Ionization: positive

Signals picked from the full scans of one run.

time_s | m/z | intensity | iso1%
44 | 781.759 | 6.1e1 | -
44 | 666.795 | 6.1e1 | -
44 | 617.814 | 6.0e1 | -
44 | 727.775 | 5.8e1 | -
44 | 716.784 | 5.8e1 | -
44 | 809.755 | 5.7e1 | -
44 | 515.860 | 5.6e1 | -
44 | 933.719 | 5.4e1 | -
44 | 946.710 | 5.3e1 | -
44 | 793.764 | 5.1e1 | -
44 | 905.725 | 5.1e1 | -
44 | 830.749 | 5.0e1 | -
44 | 877.731 | 4.9e1 | -
44 | 831.742 | 4.9e1 | -
44 | 766.766 | 4.8e1 | -
44 | 652.805 | 4.3e1 | -
45 | 399.899 | 1.8e2 | -
45 | 718.764 | 1.8e2 | 49
45 | 544.835 | 1.7e2 | 53
45 | 114.988 | 1.7e2 | -
45 | 654.835 | 1.6e2 | -
45 | 660.807 | 1.6e2 | -
45 | 656.843 | 1.3e2 | -
45 | 671.826 | 1.3e2 | -
45 | 643.834 | 1.3e2 | -
45 | 689.789 | 1.2e2 | -
45 | 428.889 | 1.1e2 | -
45 | 673.812 | 1.0e2 | -
45 | 384.919 | 1.0e2 | -
45 | 446.862 | 1.0e2 | -
45 | 215.918 | 9.7e1 | -
45 | 244.005 | 8.7e1 | -
45 | 676.791 | 8.4e1 | -
45 | 744.777 | 8.1e1 | -
45 | 768.766 | 8.1e1 | -
45 | 532.838 | 8.0e1 | -
45 | 753.769 | 7.9e1 | -
45 | 776.754 | 7.3e1 | -
45 | 819.743 | 7.2e1 | -
45 | 754.769 | 7.0e1 | -
